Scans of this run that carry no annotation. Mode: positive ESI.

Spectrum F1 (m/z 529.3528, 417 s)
135.0790 42
193.1254 42
233.1483 53
248.1409 34
287.1954 32
299.1939 49
301.1790 57
313.2109 53
328.2078 51
329.2076 47
353.2433 64
356.2469 44
371.2488 35
397.2708 518
398.2747 201
411.2864 71
413.2646 85
414.2712 49
439.2826 53
453.2958 45
454.3053 52
455.3020 33
471.3105 48
472.3006 33
511.3256 47
511.3445 39
527.3381 50
529.3488 1000

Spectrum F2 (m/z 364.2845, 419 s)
126.9763 37
139.0373 35
142.9989 50
171.1158 50
176.9804 39
181.0209 35
189.0101 42
193.0913 44
229.2029 37
233.1936 51
234.0941 39
251.0514 39
285.1327 57
299.1349 42
299.2019 41
303.1450 90
318.1618 112
319.1530 60
321.1581 172
323.1916 37
327.2859 106
335.1823 39
339.1644 129
342.1854 46
349.2719 60
353.0161 37
362.2670 531
364.2827 1000

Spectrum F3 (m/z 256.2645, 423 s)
97.0989 52
109.0654 59
117.0916 46
125.1269 46
153.1311 39
163.0749 48
167.1393 46
177.1683 41
185.1525 41
192.9074 63
194.1216 44
215.2019 54
219.2112 87
231.9173 46
233.2058 41
237.2205 35
256.2635 1000

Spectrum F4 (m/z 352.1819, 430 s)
98.9729 261
130.9973 169
143.0035 177
148.9896 169
153.0211 177
155.0366 177
179.1797 177
199.0246 285
201.0192 285
203.0215 192
213.0414 231
213.1561 169
217.0369 615
227.0320 169
231.0515 169
235.0524 246
241.0706 192
241.2435 223
257.0708 200
259.2558 192
311.1552 238
312.1543 277
313.1787 1000
327.1562 315
329.1606 208
331.1539 200
349.2684 261
350.2722 392

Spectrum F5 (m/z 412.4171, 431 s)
107.0852 97
133.1027 92
164.0205 84
177.0900 80
181.1304 88
194.1933 88
204.9126 97
221.1423 97
239.1544 80
256.1058 80
308.1418 84
311.1916 101
318.1970 80
329.2463 97
345.2369 105
349.2938 109
376.3922 71
394.4030 248
395.2188 80
395.2920 55
395.4189 168
397.3045 80
410.2778 97
412.4123 1000

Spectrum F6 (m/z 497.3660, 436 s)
164.1098 66
165.1276 84
210.9242 66
230.8844 63
237.2114 70
237.2368 66
238.2256 63
243.2296 66
258.8400 70
277.8174 80
302.1478 80
319.8271 66
345.2458 129
355.2534 66
410.2524 77
414.2569 77
455.3126 101
459.8112 73
465.3421 91
479.3583 45
480.3107 73
495.3350 115
497.3586 1000

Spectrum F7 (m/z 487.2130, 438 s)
92.0523 45
121.1032 50
123.0412 50
123.1150 81
125.1361 47
151.1492 78
155.1450 81
189.0935 43
207.2135 66
225.0175 43
225.2203 574
226.2250 78
243.1730 52
243.2314 715
244.2373 116
251.0870 74
252.0967 43
261.2404 147
275.1428 52
276.2619 43
284.2495 43
305.1895 52
405.2310 58
408.3777 48
453.3239 99
484.1830 43
485.2908 78
487.2100 1000

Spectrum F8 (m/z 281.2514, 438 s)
95.0860 135
105.0693 61
107.0845 175
109.1014 184
111.1173 140
117.0945 63
121.0997 88
123.1163 68
131.0842 93
133.1006 121
135.1157 93
139.1100 91
149.0962 61
149.1330 99
159.1381 69
163.1485 80
175.1502 85
179.1824 112
189.1657 109
219.2106 109
221.2252 71
225.2191 203
243.2320 1000
245.2271 285
246.2342 87
261.2372 230
263.2364 168
279.2332 93

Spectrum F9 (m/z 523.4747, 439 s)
95.0487 143
95.0855 192
97.1006 120
107.0867 198
111.1162 115
119.0848 246
121.0989 149
125.0961 201
125.1369 163
133.1012 129
138.1337 106
147.1167 120
149.1301 109
167.1449 117
179.1425 120
181.1590 109
189.1626 238
194.1629 117
197.1552 115
221.2296 115
225.2232 129
245.2234 272
246.2312 109
263.2358 1000
264.2395 301
317.2003 106
442.2350 109
487.4513 129

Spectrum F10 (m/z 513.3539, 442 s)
123.0406 78
141.1197 90
143.9347 82
159.1156 86
160.9491 78
164.1072 82
176.0796 78
181.0823 78
223.0446 102
231.2152 94
243.1837 78
270.2478 200
279.0049 94
303.1923 165
343.2259 102
371.2482 173
372.2582 78
395.3033 90
397.2752 294
398.2814 255
399.2807 86
411.2981 102
412.3060 86
429.2737 82
431.2779 78
455.3140 169
511.3381 153
513.3576 1000

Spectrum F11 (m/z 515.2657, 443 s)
142.9378 133
177.0876 55
195.0950 32
197.1945 29
207.1758 55
208.1786 33
259.1334 48
286.2764 26
303.1939 28
303.2304 26
341.2408 52
342.2625 26
347.2557 44
391.2881 44
391.3316 26
397.2694 156
398.2691 50
407.1936 30
411.3071 62
436.4007 53
439.3127 29
440.3259 33
455.3030 44
457.3078 29
495.2131 30
512.3347 48
513.3527 273
515.2610 1000

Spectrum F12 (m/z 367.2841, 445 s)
100.9821 50
116.9711 39
118.9772 41
128.9722 91
139.0020 48
153.9912 43
179.0041 48
199.0274 118
201.0150 41
207.0212 44
221.0329 43
229.0556 46
235.1326 79
243.1247 43
247.0620 50
249.1424 41
297.0990 43
327.1671 46
331.2082 46
332.1279 41
332.2112 46
333.7132 46
345.1716 60
347.2630 52
348.2568 44
365.1317 126
365.2782 62
367.2811 1000

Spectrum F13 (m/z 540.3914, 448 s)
93.0690 75
95.0482 82
107.0849 85
109.0665 82
111.0760 82
113.0586 114
119.0856 114
121.1010 137
122.1095 111
135.1173 114
138.1360 114
151.1523 75
153.1248 75
160.1278 75
205.1631 78
233.2216 98
251.2348 422
252.2459 118
269.2462 265
304.1864 78
307.2699 78
375.8191 85
457.3493 1000
458.3539 415
459.3577 88
462.1115 78
501.4631 124
540.3877 222

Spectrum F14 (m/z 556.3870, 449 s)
95.0844 58
98.9704 68
107.0077 104
132.1013 215
142.9371 426
151.0340 109
177.1153 68
221.0791 97
239.0893 140
252.1633 63
277.2212 63
295.2057 75
303.2237 77
309.2752 131
367.2845 68
391.2726 196
435.3098 128
439.3365 162
455.3371 324
474.3269 73
479.3484 75
480.4257 75
540.4767 94
553.2715 70
554.2773 131
554.4245 172
554.5490 94
556.3864 1000

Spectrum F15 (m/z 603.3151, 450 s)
142.9396 49
151.0352 60
195.0627 62
195.9790 39
199.1003 32
207.0871 31
216.9260 29
221.0685 39
239.0815 49
243.1434 41
262.8570 29
288.1413 32
307.1886 34
323.2031 31
325.2105 39
332.1462 39
334.1579 64
345.0747 36
352.1713 46
409.2382 31
459.3466 32
483.3673 202
484.3659 105
499.3611 84
500.3598 39
524.4424 41
599.8701 34
603.3126 1000

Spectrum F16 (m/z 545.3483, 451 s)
123.0429 267
141.1079 50
153.0520 52
165.0893 92
167.0645 47
175.1470 47
196.0626 50
211.0954 50
217.1144 64
218.1200 54
229.1100 47
229.1552 78
234.1510 52
235.2079 57
243.1716 163
245.1456 50
285.1859 50
287.1975 52
311.1451 375
312.1456 78
312.2952 50
313.2110 83
349.7142 54
420.2471 52
443.1006 52
466.1172 52
513.4645 50
545.3426 1000

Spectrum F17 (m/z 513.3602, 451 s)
149.0592 80
153.0493 64
161.0829 72
183.1020 78
217.1165 66
222.1193 66
239.1529 108
257.2497 111
266.2446 64
271.1573 86
290.9324 64
303.1949 72
311.2327 75
325.2402 69
326.2162 114
353.2427 116
354.2494 102
361.2353 69
371.2552 108
397.2747 130
424.2918 66
435.3715 139
439.2795 78
455.3123 180
456.3221 97
510.4005 69
511.3386 139
513.3547 1000

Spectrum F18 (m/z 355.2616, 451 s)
117.0701 64
146.0054 64
191.1799 84
261.2607 77
284.2332 67
313.2121 77
313.2890 54
324.2907 84
325.1953 148
326.2108 50
327.2127 67
331.3067 50
337.1837 91
353.2781 64
355.2616 1000

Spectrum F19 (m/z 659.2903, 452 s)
133.0341 48
133.1029 52
141.1143 76
154.0084 43
159.1131 45
166.0084 54
183.9779 43
217.0901 50
241.2096 45
276.1630 58
279.2309 69
291.2173 50
308.2119 48
313.2118 54
322.1530 50
338.0155 45
341.2335 54
348.2481 48
351.2309 67
352.2203 65
385.2420 56
461.2448 45
578.4020 130
579.3954 63
580.3733 48
638.3144 117
639.3101 60
659.2869 1000

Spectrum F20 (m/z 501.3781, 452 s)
107.0812 57
124.0594 57
136.0620 55
177.1630 62
183.1146 35
191.1799 50
240.9443 50
245.1472 60
260.2077 52
267.0576 50
267.2038 47
278.2152 57
389.6776 60
409.0935 50
427.2824 50
439.3544 50
440.3158 50
440.3802 67
448.4272 47
452.1251 47
480.3537 35
498.3621 219
499.3759 132
501.3758 1000

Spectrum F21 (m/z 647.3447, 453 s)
128.9994 20
131.0067 19
141.1121 21
159.9820 20
201.0407 19
239.0849 42
301.2085 31
309.1378 23
310.1609 33
325.2007 32
326.2197 23
343.2119 29
367.2927 29
483.3565 29
523.3535 24
527.3930 142
528.3956 48
529.3864 25
543.3906 31
563.3483 23
564.3901 24
567.3908 25
599.1108 20
602.4169 36
607.4224 30
625.4379 29
639.4494 24
647.3412 1000

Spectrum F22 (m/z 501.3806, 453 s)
95.0852 107
122.1096 60
134.9927 60
146.9968 74
165.1276 57
167.1135 87
177.1127 63
189.0800 60
222.1015 57
259.2144 55
285.1792 60
344.2134 57
351.2216 63
382.2798 52
383.2823 55
447.3039 52
456.1946 55
480.3449 52
498.3654 164
499.3732 202
501.3762 1000

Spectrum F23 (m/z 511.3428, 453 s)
123.0451 52
131.0101 55
133.1006 52
183.0971 50
191.1487 55
207.1644 50
210.1483 59
215.1581 55
221.2194 64
231.0994 81
257.2470 199
262.1935 69
269.2259 50
284.8167 55
285.2598 50
317.2758 59
339.1982 55
347.2180 50
354.2546 88
371.2553 88
416.2965 76
429.3062 59
436.2892 71
455.3116 85
465.3788 76
481.8109 59
509.3195 52
511.3383 1000

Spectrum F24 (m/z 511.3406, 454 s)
95.0871 42
121.0979 46
123.1131 49
127.0759 41
142.9404 46
143.1051 64
221.1395 42
239.2364 57
257.2451 112
260.1724 41
284.1795 44
311.2350 41
339.2861 47
353.2504 44
354.2415 69
367.2317 62
371.2507 91
372.2436 42
395.2874 46
415.2831 139
436.2969 52
437.2908 78
455.3062 71
473.3558 41
494.4038 41
495.3346 52
509.2971 44
511.3384 1000

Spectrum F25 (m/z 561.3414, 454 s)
103.0222 92
109.0654 80
120.0466 92
123.0420 605
124.0430 207
138.1011 96
142.9156 100
159.1207 92
162.9048 84
169.1941 88
227.0906 107
245.1460 88
259.1610 84
283.1666 138
284.1829 84
285.1859 92
295.2141 84
327.1391 529
328.1463 253
341.1677 161
365.1924 134
411.2679 84
479.3902 100
510.0063 115
544.2829 84
555.3875 88
559.2880 169
561.3401 1000

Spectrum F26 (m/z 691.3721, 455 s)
97.1042 17
117.0926 17
133.0891 18
139.0771 15
142.9375 22
146.1207 16
151.0370 28
239.0866 39
265.1021 35
283.1189 31
287.1501 18
309.1307 53
348.2545 19
375.1914 21
384.7365 16
391.2692 21
435.3089 16
527.3883 27
571.4182 235
572.4247 130
573.4208 20
587.4130 33
589.4333 29
590.4366 24
591.4394 35
689.1291 16
689.4945 22
691.3656 1000

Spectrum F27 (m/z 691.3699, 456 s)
95.0444 19
111.0426 25
142.9395 45
195.0593 26
225.0385 19
239.0848 57
241.0923 18
265.1028 38
283.0611 20
283.1137 21
287.1423 23
300.1880 19
309.1247 37
347.2533 34
391.2810 20
528.3878 22
571.4168 218
572.4188 118
573.4258 22
574.4106 19
587.4116 26
588.4121 19
589.4295 55
590.4339 47
591.4402 19
611.4937 22
612.4922 21
691.3673 1000

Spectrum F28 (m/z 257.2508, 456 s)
95.0871 701
97.0947 333
103.0759 1000
107.0877 400
111.0845 367
117.0925 584
118.0941 367
120.0836 383
125.0913 333
126.0984 400
126.1386 400
131.1079 550
135.1216 383
139.1111 333
153.1238 484
157.1231 367
163.1452 600
173.1529 584
178.1540 433
185.1258 400
187.1739 834
201.1861 350
205.1792 701
213.1853 367
215.2052 450
219.2111 400
227.1430 383
239.1514 383

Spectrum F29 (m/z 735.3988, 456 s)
131.0101 30
177.1153 36
211.1726 35
239.0851 39
283.1118 32
327.1971 36
328.1415 35
341.0571 32
347.2534 52
351.2902 38
353.1467 52
361.0741 36
397.1146 33
571.4288 61
615.4459 367
616.4526 89
629.8964 30
633.4567 70
634.4617 174
635.4590 182
655.4933 45
656.4469 30
656.5049 47
695.3882 32
715.3389 35
732.4669 42
733.5191 50
735.3936 1000

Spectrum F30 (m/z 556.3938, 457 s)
91.0575 54
101.0602 62
105.0735 54
118.0876 101
124.1259 54
135.1174 59
137.1309 90
139.0806 75
149.1344 93
153.0514 62
156.0955 54
161.1333 57
191.1083 90
204.1848 57
215.1114 57
222.1992 54
242.0843 64
283.1642 88
283.2250 59
285.2194 59
295.1926 57
301.2116 1000
302.2153 325
311.2630 85
365.2265 54
422.8513 54
473.0875 54
479.4047 54

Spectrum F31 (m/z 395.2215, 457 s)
126.9701 89
128.9808 83
130.9992 161
140.9841 91
142.9951 96
152.9951 72
170.9986 74
173.0070 87
191.0190 81
203.0271 76
313.1663 442
314.1671 98
315.1613 218
331.1796 1000
332.1747 166
333.1711 272
349.1877 481
350.1898 148
351.1879 111
352.1833 78
353.2809 74
364.2048 87
367.1977 390
368.2045 76
369.1891 309
372.2016 187
374.1993 159
393.2963 338

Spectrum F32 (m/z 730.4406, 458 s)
127.0399 37
137.0050 27
145.0171 28
199.0054 30
201.1279 27
207.0497 28
229.1519 27
242.9665 28
261.0612 28
274.0950 28
295.1591 32
315.2813 30
343.2597 28
347.2529 28
387.2829 30
459.2652 28
615.4464 42
629.5044 49
632.8434 32
633.0885 31
633.3308 31
633.4531 1000
634.4577 425
635.4587 141
636.4629 45
650.4223 38
655.4975 28
665.3859 32

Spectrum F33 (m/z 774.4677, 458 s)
122.9744 35
160.0976 35
167.1185 42
201.1194 39
207.0669 42
209.0629 42
227.1398 37
244.0307 40
251.0823 35
267.0053 35
373.1951 37
415.4308 35
423.2108 35
429.7719 42
435.3127 39
437.3393 40
636.7907 39
659.4694 114
672.5227 73
673.5222 66
674.5136 62
677.4803 1000
677.6786 39
678.4812 495
679.4875 103
680.4858 37
693.4339 51
771.0410 42

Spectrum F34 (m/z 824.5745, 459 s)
97.1002 125
128.1539 130
145.0528 234
152.1488 147
153.0895 152
181.1973 125
187.0812 120
197.9712 120
229.2168 120
255.2325 201
273.2465 130
286.2812 125
308.0964 125
338.2465 125
373.2589 1000
373.3103 130
374.2639 359
475.2302 120
569.5481 147
616.4857 136
645.4847 141
646.5151 120
667.4726 163
703.5024 348
704.5011 174
705.5194 152
743.5491 179
824.5812 381

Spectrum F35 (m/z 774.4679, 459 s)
105.0663 36
177.1099 42
219.2129 36
238.9976 38
256.0454 42
271.9433 36
307.2664 40
313.1070 36
327.2112 36
383.3374 36
426.7766 48
467.2588 46
487.2633 38
503.3244 36
523.9467 38
659.4701 31
672.5220 92
673.5176 46
674.5343 48
675.8633 38
677.4806 1000
677.5914 29
678.4827 243
678.6987 44
679.4811 102
679.6002 36
759.4749 36
772.7147 36

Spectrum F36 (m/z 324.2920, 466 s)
99.0811 163
111.0803 130
111.1157 135
115.0736 186
121.1035 145
123.1152 120
125.0961 140
135.1173 171
137.1333 145
139.1105 155
143.1072 122
149.1318 171
157.1249 201
163.1501 173
167.1432 201
177.1616 127
181.1590 209
191.1788 275
199.1714 168
199.2090 112
205.1956 168
247.2421 911
248.2452 311
265.2525 1000
266.2553 336
283.2640 265
285.2820 211
299.2586 120

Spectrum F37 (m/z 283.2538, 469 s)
95.0836 192
107.0871 132
109.0995 199
111.1152 235
115.0768 185
121.0998 548
123.1162 217
125.0949 221
129.0919 132
135.1154 313
137.1363 139
139.1109 402
143.1029 146
149.1335 384
151.1498 132
153.1273 345
163.1485 338
166.1638 135
167.1434 203
171.1378 224
177.1636 306
181.1604 149
191.1796 203
195.1719 178
209.1917 221
247.2412 1000
248.2453 299
265.2528 505

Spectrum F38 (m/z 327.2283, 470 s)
95.0870 74
97.1061 83
103.0564 74
103.0746 64
133.0982 61
137.1331 61
141.0936 74
149.1328 74
153.1264 67
159.0052 64
167.8544 74
183.1374 64
203.0272 64
213.0227 77
213.2055 67
217.1572 70
253.2092 67
261.2572 64
263.2315 93
267.2707 87
284.1056 64
285.2784 163
286.2711 93
294.2137 67
296.2977 70
299.2632 64
325.1932 64
327.2238 1000

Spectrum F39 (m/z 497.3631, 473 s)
165.0845 41
176.1158 42
191.1055 43
207.1069 33
216.1155 32
217.1208 93
283.1758 45
285.1846 38
298.2224 110
355.2575 83
356.2633 37
379.2610 33
381.2762 606
382.2788 194
395.2906 217
396.2958 109
407.2879 64
409.3104 73
423.2859 115
424.2868 41
438.3110 77
439.3160 432
440.3229 199
441.3207 42
479.3577 55
480.3438 45
495.3471 97
497.3609 1000

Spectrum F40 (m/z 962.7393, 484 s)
109.0633 59
117.0917 44
157.1257 40
173.1495 78
182.1247 49
184.8852 47
231.1979 74
247.1842 40
289.2413 36
327.2296 47
332.1935 40
347.2758 28
498.3600 34
541.3882 32
705.3351 42
756.6512 40
818.8180 40
921.9652 42
922.0135 40
945.6751 44
962.7356 1000

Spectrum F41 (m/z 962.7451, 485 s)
115.0802 436
115.1129 273
116.0784 364
117.0206 600
142.1205 345
164.9131 345
173.1546 382
181.0342 400
231.1956 273
247.9286 345
289.2409 327
345.2003 345
434.8818 418
495.3060 345
659.4304 345
697.9621 345
846.4169 345
921.9926 400
945.6589 345
945.7064 1000

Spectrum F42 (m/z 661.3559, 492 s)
111.9579 52
155.1363 47
193.0447 54
207.1414 54
243.1216 47
249.2136 54
265.2670 52
274.1939 52
275.2022 49
283.1152 52
327.0927 47
348.7183 52
359.2516 47
362.2726 47
371.1701 47
399.8172 54
467.1215 59
523.3918 57
541.4003 147
542.4158 86
557.3925 71
588.4041 52
607.4021 49
609.4716 52
650.9755 54
658.5267 61
659.2667 54
661.3585 1000

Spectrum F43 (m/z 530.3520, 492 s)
97.0670 77
109.0226 74
123.0437 386
124.0472 127
151.0383 70
160.0826 70
165.0585 74
196.0708 81
227.0896 127
228.1468 81
241.1066 124
256.0677 70
286.1972 77
297.2180 1000
298.2190 101
299.2276 114
312.2434 77
313.2127 161
327.2340 178
339.2308 493
340.2359 154
354.2592 74
355.2622 285
356.2606 127
397.2721 574
398.2803 117
423.3705 77
530.3530 382

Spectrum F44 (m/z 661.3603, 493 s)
113.9738 36
140.0071 45
142.9384 43
151.0253 50
155.1852 38
157.1255 38
193.0414 41
221.1512 47
236.9367 45
241.1046 38
263.0987 41
265.0890 40
283.2685 36
307.2422 40
309.1409 40
329.2534 45
333.1614 48
340.2167 38
359.2440 36
421.1848 43
541.4073 157
542.4134 126
543.4110 62
557.4151 50
581.3868 40
582.4907 47
657.4761 38
661.3563 1000

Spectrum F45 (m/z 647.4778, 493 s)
112.0846 106
141.1131 1000
142.0980 109
142.1185 91
145.0890 65
225.1130 65
267.2752 62
271.1768 56
314.2656 56
321.2098 53
324.2475 59
341.2337 47
345.9393 56
359.2398 50
360.2494 56
361.1797 68
379.2380 68
513.3610 62
548.3976 83
577.4212 44
578.4474 53
589.4187 41
590.4619 38
607.4849 56
643.8847 56
645.3937 47

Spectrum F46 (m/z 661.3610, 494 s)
105.0683 37
113.9759 37
142.9360 66
170.0847 32
172.0271 34
195.0634 42
239.0849 50
271.1440 37
297.2876 50
299.1932 35
309.1758 37
317.2367 53
323.7143 32
375.8847 50
406.2968 37
448.4143 32
489.3371 35
494.3372 32
498.4034 37
541.4078 126
542.4081 82
543.4078 40
543.4506 37
557.3842 48
582.4951 48
659.4783 35
659.5499 34
661.3580 1000

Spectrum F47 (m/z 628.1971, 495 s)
141.1124 185
207.0339 84
209.0112 47
223.0613 237
224.0667 84
225.0420 110
226.0463 67
227.0259 61
265.0226 63
266.9985 91
281.0528 84
282.0508 74
283.0266 48
285.0091 133
286.0074 63
287.0071 51
297.0847 131
299.0621 138
355.0718 278
356.0735 48
371.1002 1000
372.1020 302
373.1009 167
374.0942 88
429.0859 60
445.1179 113
446.1216 76
626.4581 54

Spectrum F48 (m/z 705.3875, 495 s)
112.0862 98
169.0337 103
225.9819 103
239.0834 85
265.0987 81
266.1064 94
269.8753 94
271.1538 90
274.1379 90
287.1467 167
337.2236 103
364.2089 94
371.1126 98
375.2183 111
415.1798 98
449.2399 98
452.3045 85
490.8513 90
576.6813 98
585.4344 171
586.4368 94
587.4448 64
604.4246 115
604.4774 56
625.4108 85
679.5021 90
705.3830 1000

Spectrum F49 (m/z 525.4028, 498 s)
117.0701 135
119.0865 190
123.0517 153
125.0978 252
127.0760 141
130.0856 147
159.1010 196
173.1216 135
182.1541 147
187.1140 135
192.1735 153
208.1786 141
213.1611 215
228.1750 141
259.1537 344
263.2085 166
271.1409 147
297.2221 387
513.8737 245
514.3851 141
515.3949 147
521.8807 209
522.2148 160
522.2511 160
522.3867 160
523.2562 227
523.3969 264
525.3976 1000

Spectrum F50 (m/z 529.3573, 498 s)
112.0926 150
120.0641 162
123.0414 329
141.9926 116
163.0723 121
177.0836 139
179.0673 214
193.1228 127
217.1310 116
243.1590 116
246.1661 127
250.9808 121
263.1246 127
265.2056 150
269.8689 133
271.1991 289
281.1078 133
285.1892 121
297.2194 1000
298.2238 121
299.2449 121
311.2360 225
313.2215 173
335.2551 133
337.2398 127
355.2624 133
355.3171 127
397.2628 133

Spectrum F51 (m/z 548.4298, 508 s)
115.1130 117
117.0865 102
173.1527 253
175.1342 132
212.1156 98
215.1611 94
231.1966 128
233.1757 91
272.1986 234
291.2140 106
308.7323 109
327.7600 170
357.2837 91
357.7687 91
405.7468 121
431.2245 102
454.3198 91
531.3961 98
539.4994 102
539.9149 819
540.0052 102
540.4099 551
540.9151 370
541.4199 166
542.3883 268
543.4036 128
546.4223 91
548.4255 1000

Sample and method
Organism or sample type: Homo sapiens
Acquired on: maXis
Preparation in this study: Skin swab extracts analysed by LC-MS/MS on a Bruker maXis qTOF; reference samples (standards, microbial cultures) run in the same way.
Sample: material: skin swab
Dataset: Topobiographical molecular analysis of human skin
